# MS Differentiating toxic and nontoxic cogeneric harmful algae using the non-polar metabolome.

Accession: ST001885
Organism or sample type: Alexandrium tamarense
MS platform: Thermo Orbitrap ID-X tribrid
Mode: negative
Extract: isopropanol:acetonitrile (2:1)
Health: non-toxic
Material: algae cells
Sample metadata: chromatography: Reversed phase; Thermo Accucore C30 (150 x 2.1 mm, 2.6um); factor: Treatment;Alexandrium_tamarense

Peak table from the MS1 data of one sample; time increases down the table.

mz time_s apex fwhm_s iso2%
453.395 143 2.5e5 4 -
905.531 143 1.9e5 9 -
899.461 143 1.5e5 8 -
700.446 143 1.5e5 3 -
473.293 143 1.4e5 6 -
783.490 143 1.3e5 3 -
968.611 143 1.2e5 7 -
875.483 143 1.1e5 6 -
402.271 143 9.2e4 4 -
651.026 143 9.1e4 9 -
386.989 143 8.9e4 4 -
411.348 143 8.3e4 5 -
869.473 144 4.9e5 4 -
808.455 144 4.2e5 3 -
481.300 144 4.1e5 3 -
856.579 144 2.8e5 5 -
842.527 144 2.7e5 5 -
861.420 144 2.5e5 8 -
733.358 144 2.4e5 3 -
789.429 144 2.4e5 2 -
431.331 144 2.4e5 4 -
173.435 144 2.4e5 10 -
932.566 144 2.0e5 3 -
443.302 144 1.9e5 3 -
849.501 144 1.9e5 7 -
866.510 144 1.8e5 3 -
952.497 144 1.8e5 2 -
299.259 144 1.7e5 8 -
716.478 144 1.6e5 4 -
1010.583 144 1.5e5 5 -
951.494 144 1.5e5 4 -
739.553 144 1.4e5 3 -
769.441 144 1.4e5 4 -
561.250 144 1.4e5 3 -
975.548 144 1.3e5 4 -
353.142 144 1.2e5 4 -
870.522 144 1.2e5 3 -
702.462 144 1.2e5 4 -
814.489 144 1.2e5 5 -
449.327 144 9.9e4 3 -
910.536 144 9.3e4 5 -
743.437 144 8.6e4 6 -
430.195 144 4.1e5 4 -
297.244 144 3.3e5 3 -
831.457 144 3.3e5 5 -
451.380 144 3.1e5 4 -
997.810 144 2.9e5 3 -
869.574 144 2.5e5 4 -
784.427 144 2.5e5 4 -
427.201 144 2.4e5 4 -
875.507 144 2.2e5 4 -
413.247 144 1.9e5 3 -
380.280 144 1.7e5 3 -
585.364 144 1.6e5 3 -
499.365 144 1.5e5 4 -
781.478 144 1.4e5 4 -
714.443 144 1.0e5 3 -
851.564 144 9.4e4 5 -
567.462 144 9.3e4 6 -
709.384 144 9.2e4 3 -
796.488 144 8.9e4 2 -
844.431 144 8.7e4 8 -
861.501 144 8.5e4 6 -
805.489 144 8.0e4 3 -
457.333 145 3.7e5 3 -
785.426 145 3.4e5 3 92
735.520 145 3.1e5 3 -
313.275 145 2.8e5 3 -
781.428 145 2.2e5 4 61
759.451 145 1.9e5 3 -
803.426 145 1.8e5 4 -
779.462 145 1.6e5 5 -
833.506 145 1.5e5 7 -
255.233 145 1.3e5 3 -
859.512 145 1.1e5 4 -
684.423 145 9.7e4 3 -
609.401 145 9.1e4 4 -
701.428 145 9.1e4 3 -
397.369 145 8.6e4 3 -
812.516 145 4.5e5 2 -
941.542 145 2.4e5 4 -
595.361 145 2.4e5 3 -
892.580 145 2.1e5 18 -
847.488 145 2.0e5 3 -
481.333 145 1.9e5 3 -
285.244 145 1.7e5 3 -
698.467 145 1.6e5 3 -
455.411 145 1.5e5 4 -
871.590 145 1.2e5 3 -
553.389 145 9.9e4 3 -
743.398 145 9.1e4 4 -
714.462 146 3.0e5 3 -
748.485 146 2.9e5 3 -
293.176 146 2.8e5 6 -
552.392 146 2.7e5 3 -
1005.543 146 2.4e5 4 -
912.531 146 2.2e5 3 -
509.422 146 2.0e5 6 -
473.307 146 1.9e5 4 -
908.575 146 1.8e5 11 -
